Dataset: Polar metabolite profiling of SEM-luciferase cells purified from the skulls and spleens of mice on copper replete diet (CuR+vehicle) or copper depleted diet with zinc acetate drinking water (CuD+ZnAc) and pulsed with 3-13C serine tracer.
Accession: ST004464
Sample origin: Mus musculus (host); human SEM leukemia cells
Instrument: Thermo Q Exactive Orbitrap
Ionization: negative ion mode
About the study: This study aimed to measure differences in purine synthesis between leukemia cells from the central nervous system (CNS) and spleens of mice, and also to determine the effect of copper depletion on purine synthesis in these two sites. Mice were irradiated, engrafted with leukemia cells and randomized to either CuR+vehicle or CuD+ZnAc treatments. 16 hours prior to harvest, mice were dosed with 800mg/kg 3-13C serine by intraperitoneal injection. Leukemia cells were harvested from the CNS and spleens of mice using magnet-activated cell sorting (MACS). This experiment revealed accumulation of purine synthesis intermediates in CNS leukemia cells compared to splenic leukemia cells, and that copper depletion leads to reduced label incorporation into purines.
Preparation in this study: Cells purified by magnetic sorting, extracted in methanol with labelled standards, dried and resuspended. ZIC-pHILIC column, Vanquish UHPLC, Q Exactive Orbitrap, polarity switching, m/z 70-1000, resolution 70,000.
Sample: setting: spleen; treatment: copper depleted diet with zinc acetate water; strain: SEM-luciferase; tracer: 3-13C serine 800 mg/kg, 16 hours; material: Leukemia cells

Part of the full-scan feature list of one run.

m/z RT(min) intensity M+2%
244.906 14.60 6.8e4 -
238.977 14.60 6.4e4 -
140.966 14.60 6.1e4 -
117.929 14.62 2.1e5 -
136.892 14.62 1.6e5 -
325.912 14.62 1.0e5 -
271.229 14.62 6.8e4 -
276.932 14.62 5.9e4 -
158.127 14.62 5.9e4 -
125.900 14.64 2.1e5 -
546.977 14.64 1.4e5 -
220.937 14.64 5.9e4 -
112.988 14.66 6.3e5 -
118.051 14.66 7.8e4 -
271.010 14.66 6.9e4 -
334.999 14.66 6.8e4 -
242.962 14.66 6.8e4 -
185.987 14.68 5.3e5 -
180.959 14.68 7.0e4 -
273.884 14.70 1.4e5 -
165.067 14.70 7.7e4 -
139.976 14.70 7.5e4 -
213.041 14.70 6.6e4 -
322.998 14.70 6.4e4 -
289.021 14.70 6.3e4 -
274.951 14.72 2.0e5 -
175.017 14.72 1.6e5 -
169.099 14.72 7.8e4 -
183.000 14.72 6.7e4 -
305.025 14.72 5.9e4 -
229.977 14.74 1.4e6 -
109.030 14.74 7.4e4 -
183.030 14.76 8.3e4 -
269.249 14.76 7.7e4 -
112.988 14.78 6.1e5 -
381.971 14.80 1.9e5 -
231.973 14.80 7.8e4 -
197.997 14.82 2.4e5 -
173.119 14.82 7.6e4 -
198.062 14.82 7.0e4 -
197.912 14.82 6.7e4 -
216.982 14.82 6.3e4 -
192.031 14.82 6.3e4 -
357.468 14.84 1.6e5 -
154.004 14.84 1.2e5 -
356.027 14.84 1.1e5 -
231.052 14.84 7.9e4 -
210.965 14.84 6.6e4 -
228.161 14.84 6.0e4 -
125.900 14.87 1.8e5 -
94.984 14.87 8.9e4 -
373.043 14.89 2.7e5 -
531.977 14.89 8.6e4 -
141.031 14.89 8.3e4 -
176.035 14.89 8.1e4 -
243.180 14.89 7.1e4 -
111.009 14.91 1.7e6 -
272.884 14.91 6.1e5 -
223.025 14.91 8.7e4 -
715.945 14.91 8.6e4 -
139.040 14.91 8.4e4 -
275.042 14.91 7.5e4 -
208.026 14.91 6.4e4 -
301.021 14.91 6.3e4 -
116.929 14.93 1.6e6 -
169.051 14.93 7.6e4 -
285.208 14.93 6.9e4 -
283.192 14.93 5.9e4 -
118.023 14.95 8.5e4 -
210.932 14.95 6.5e4 -
196.904 14.97 1.1e5 -
163.040 14.97 8.5e4 -
322.005 14.97 7.7e4 -
193.015 14.97 7.2e4 -
166.958 14.97 6.5e4 -
150.056 14.97 6.5e4 -
118.005 14.97 6.2e4 -
109.030 14.97 6.1e4 -
112.988 14.99 5.4e5 -
131.072 14.99 9.2e4 -
320.897 14.99 7.9e4 -
229.995 14.99 7.9e4 -
102.002 14.99 7.1e4 -
179.047 14.99 6.7e4 -
134.025 14.99 6.3e4 -
219.969 14.99 6.0e4 -
96.970 15.01 1.7e6 -
195.906 15.01 4.1e5 -
154.004 15.01 1.2e5 -
350.862 15.01 9.3e4 -
194.906 15.03 2.6e6 -
254.982 15.03 8.8e5 -
192.912 15.03 1.8e5 -
175.033 15.03 1.4e5 -
72.009 15.03 7.1e4 -
164.989 15.05 7.8e4 -
372.972 15.05 6.9e4 -
233.031 15.05 6.7e4 -
118.927 15.05 6.5e4 -
154.981 15.05 6.2e4 -
231.088 15.05 6.2e4 -
305.052 15.05 5.9e4 -
125.900 15.07 1.5e5 -
130.999 15.07 8.2e4 -
160.026 15.07 7.1e4 -
184.025 15.07 7.0e4 -
153.990 15.09 1.2e5 -
311.881 15.11 1.1e5 -
130.015 15.11 8.3e4 -
277.057 15.11 6.5e4 -
135.971 15.13 2.1e5 -
175.017 15.13 1.3e5 -
220.147 15.13 7.9e4 -
110.036 15.13 6.6e4 -
103.040 15.13 6.5e4 -
111.009 15.15 1.7e6 -
341.197 15.15 8.7e4 -
210.932 15.15 8.5e4 -
124.988 15.15 6.6e4 -
197.997 15.17 2.1e5 -
193.036 15.17 8.3e4 -
238.977 15.17 6.7e4 -
244.906 15.19 6.6e4 -
390.033 15.21 7.2e4 -
336.899 15.21 7.0e4 -
102.002 15.21 6.8e4 -
197.978 15.23 1.9e5 -
414.952 15.23 9.4e4 -
124.004 15.23 8.5e4 -
199.025 15.23 6.9e4 -
205.072 15.23 6.8e4 -
347.027 15.23 6.5e4 -
210.041 15.23 6.2e4 -
243.180 15.23 6.0e4 -
197.010 15.25 8.4e4 -
479.069 15.25 8.0e4 -
219.176 15.25 7.9e4 -
116.007 15.25 7.8e4 -
294.994 15.25 7.1e4 -
114.936 15.25 6.6e4 -
182.029 15.25 6.5e4 -
401.038 15.25 6.4e4 -
313.879 15.27 9.4e4 -
379.993 15.27 9.1e4 -
199.098 15.27 8.7e4 -
185.119 15.27 7.8e4 -
167.994 15.27 7.4e4 -
141.056 15.27 5.8e4 -
171.988 15.29 8.0e4 -
273.943 15.29 6.8e4 -
235.171 15.29 6.4e4 -
228.161 15.29 6.0e4 -
322.981 15.31 4.0e5 -
168.984 15.31 3.0e5 -
510.887 15.31 2.3e5 -
125.900 15.31 1.4e5 -
216.982 15.31 1.1e5 -
156.996 15.31 9.7e4 -
118.051 15.31 9.3e4 -
105.936 15.31 8.0e4 -
121.041 15.31 7.2e4 -
105.976 15.31 6.6e4 -
91.717 15.31 6.3e4 -
426.956 15.33 6.0e5 -
215.978 15.33 2.2e5 -
212.974 15.33 2.1e5 -
432.943 15.33 1.9e5 -
175.017 15.33 1.2e5 -
102.742 15.33 8.3e4 -
417.069 15.33 8.2e4 -
220.937 15.33 8.1e4 -
102.028 15.33 7.8e4 -
109.030 15.33 7.0e4 -
127.077 15.33 6.9e4 -
113.061 15.33 6.7e4 -
169.099 15.33 6.6e4 -
378.989 15.35 5.4e5 -
366.971 15.35 4.8e5 -
153.991 15.35 1.5e5 -
183.971 15.35 1.1e5 -
292.983 15.35 1.0e5 -
494.891 15.35 7.5e4 -
276.017 15.35 6.9e4 -
209.003 15.35 6.3e4 -
250.145 15.35 6.0e4 -
163.004 15.35 5.9e4 -
325.911 15.36 8.4e4 -
275.980 15.36 8.2e4 -
160.026 15.36 7.6e4 -
120.046 15.36 7.0e4 -
185.010 15.36 6.9e4 -
193.992 15.36 6.6e4 -
410.990 15.38 3.2e5 -
410.984 15.38 2.9e5 -
167.976 15.38 2.2e5 -
454.925 15.38 8.8e4 -
319.970 15.38 7.6e4 -
165.997 15.38 7.3e4 -
183.000 15.38 7.1e4 -
122.034 15.38 5.8e4 -
105.020 15.40 1.1e6 -
129.031 15.40 9.2e5 -
199.062 15.40 1.1e5 -
414.963 15.40 1.0e5 -
367.975 15.40 9.4e4 -
341.110 15.40 6.5e4 -
97.041 15.42 8.7e4 -
305.025 15.42 7.5e4 -
207.051 15.42 6.7e4 -
169.099 15.44 6.2e4 -
154.004 15.46 1.2e5 -
106.041 15.48 2.3e5 -
197.996 15.48 1.8e5 -
94.983 15.48 9.6e4 -
223.025 15.48 8.4e4 -
160.041 15.48 6.1e4 -
127.004 15.50 1.9e6 -
229.000 15.50 2.1e5 -
258.922 15.50 2.0e5 -
72.009 15.50 9.1e4 -
100.012 15.50 7.3e4 -
103.040 15.50 6.9e4 -
479.069 15.50 6.3e4 -
196.026 15.50 6.2e4 -
222.041 15.52 7.3e4 -
179.047 15.52 6.1e4 -
206.164 15.52 5.9e4 -
193.036 15.54 6.3e4 -
245.954 15.56 3.0e5 -
382.966 15.56 1.8e5 -
182.995 15.56 6.3e4 -
444.949 15.58 5.8e5 16
231.993 15.58 1.6e5 -
210.041 15.58 7.8e4 -
487.202 15.58 6.4e4 -
121.041 15.58 6.3e4 -
213.187 15.58 6.2e4 -
335.009 15.60 2.0e5 -
197.997 15.60 1.8e5 -
269.249 15.60 6.7e4 -
209.977 15.62 7.2e4 -
203.020 15.62 7.1e4 -
347.027 15.62 6.4e4 -
273.984 15.64 1.0e5 -
299.881 15.64 7.1e4 -
186.114 15.64 6.1e4 -
95.025 15.64 6.0e4 -
141.002 15.66 1.2e6 -
184.992 15.66 3.3e5 -
372.972 15.66 8.5e4 -
286.913 15.66 7.3e4 -
154.088 15.66 6.5e4 -
95.014 15.66 6.3e4 -
229.072 15.66 5.9e4 -
225.005 15.68 2.6e5 -
351.004 15.68 1.2e5 -
205.036 15.68 8.1e4 -
94.984 15.68 7.9e4 -
246.024 15.68 7.7e4 -
191.057 15.68 7.2e4 -
131.072 15.68 6.8e4 -
351.058 15.68 6.7e4 -
305.025 15.68 6.6e4 -
78.959 15.68 6.3e4 -
176.035 15.70 6.8e4 -
314.887 15.70 6.6e4 -
165.067 15.70 6.4e4 -
305.052 15.70 6.1e4 -
197.046 15.70 5.8e4 -
125.900 15.72 1.8e5 -
103.040 15.72 7.1e4 -
100.012 15.72 6.8e4 -
193.015 15.72 6.3e4 -
227.998 15.74 1.7e5 -
125.900 15.74 1.7e5 -
359.027 15.74 6.1e4 -
110.036 15.74 5.9e4 -
271.988 15.76 1.6e6 -
197.978 15.76 1.8e5 -
444.966 15.76 1.7e5 -
201.982 15.76 1.3e5 -
160.026 15.76 8.2e4 -
205.072 15.76 6.6e4 -
116.007 15.76 6.5e4 -
189.005 15.76 6.1e4 -
395.950 15.78 1.3e5 -
150.056 15.78 9.0e4 -
243.180 15.78 7.4e4 -
337.332 15.78 7.0e4 -
105.020 15.80 1.1e6 -
88.004 15.80 8.4e5 -
408.005 15.80 2.1e5 -
365.010 15.80 1.3e5 -
219.052 15.80 6.5e4 -
229.036 15.80 6.2e4 -
112.988 15.82 6.2e5 -
215.003 15.82 1.9e5 -
175.018 15.82 1.3e5 -
185.009 15.82 7.6e4 -
336.900 15.82 7.3e4 -
271.229 15.82 7.0e4 -
154.987 15.82 6.8e4 -
139.040 15.82 6.0e4 -
201.041 15.84 8.6e4 -
405.032 15.84 7.5e4 -
141.031 15.84 6.8e4 -
485.135 15.86 8.1e4 -
158.010 15.86 6.2e4 -
175.034 15.87 1.2e5 -
216.052 15.87 6.7e4 -
111.009 15.89 1.8e6 -
117.020 15.89 1.2e6 -
197.997 15.91 1.8e5 -
274.881 15.91 8.2e4 -
352.015 15.91 6.8e4 -
259.047 15.91 6.7e4 -
350.862 15.93 8.3e4 -
341.110 15.93 7.1e4 -
199.098 15.93 6.6e4 -
185.119 15.93 6.2e4 -
112.988 15.95 5.6e5 -
389.477 15.95 4.2e5 -
779.964 15.95 1.9e5 -
155.072 15.95 7.4e4 -
110.036 15.95 6.7e4 -
184.026 15.95 6.1e4 -
197.977 15.97 1.6e5 -
175.017 15.97 1.3e5 -
334.999 15.97 7.2e4 -
228.015 15.97 6.9e4 -
109.030 15.97 6.9e4 -
116.072 15.97 6.6e4 -
127.015 15.97 6.1e4 -
171.988 15.97 6.1e4 -
367.008 15.99 8.5e4 -
197.979 16.01 1.7e5 -
288.950 16.03 2.1e5 -
570.999 16.03 1.3e5 -
209.977 16.03 7.3e4 -
118.051 16.03 6.1e4 -
183.103 16.03 6.0e4 -
94.984 16.05 8.7e4 -
193.015 16.05 8.7e4 -
191.057 16.05 7.8e4 -
231.052 16.05 7.5e4 -
167.994 16.05 7.0e4 -
102.028 16.05 5.9e4 -
114.936 16.07 7.1e4 -
231.088 16.07 6.4e4 -
347.027 16.07 6.1e4 -
294.905 16.07 5.9e4 -
197.996 16.11 1.5e5 -
390.983 16.13 1.0e5 -
501.217 16.13 8.1e4 -
124.004 16.13 7.7e4 -
160.041 16.13 6.1e4 -
125.900 16.15 1.8e5 -
406.904 16.15 1.6e5 -
184.968 16.15 7.4e4 -
155.000 16.17 7.0e5 -
217.109 16.17 7.1e4 -
163.062 16.17 6.5e4 -
139.040 16.17 5.9e4 -
127.004 16.19 1.6e6 -
353.976 16.19 2.0e5 -
106.041 16.19 1.5e5 -
196.026 16.19 6.8e4 -
94.978 16.19 6.7e4 -
98.956 16.19 6.6e4 -
309.986 16.21 8.7e4 -
215.093 16.21 7.9e4 -
276.932 16.21 7.7e4 -
220.937 16.21 6.7e4 -
74.007 16.21 6.2e4 -
405.033 16.25 9.0e4 -
499.151 16.25 8.3e4 -
285.208 16.25 6.3e4 -
328.926 16.27 2.3e5 -
231.975 16.27 2.1e5 -
169.087 16.27 5.9e4 -
382.992 16.29 1.0e5 -
305.025 16.29 6.5e4 -
112.988 16.31 5.4e5 -
175.017 16.31 1.2e5 -
286.913 16.31 7.8e4 -
485.135 16.31 7.1e4 -
183.000 16.31 6.4e4 -
117.020 16.33 1.2e6 -
261.967 16.33 4.0e5 -
102.002 16.33 8.2e4 -
216.052 16.33 7.0e4 -
381.989 16.35 6.4e5 -
210.932 16.35 8.9e4 -
154.987 16.35 6.4e4 -
89.025 16.37 1.1e6 -
197.997 16.37 1.5e5 -
163.040 16.37 8.2e4 -
426.956 16.37 6.7e4 -
204.031 16.37 6.3e4 -
105.019 16.38 1.2e6 -
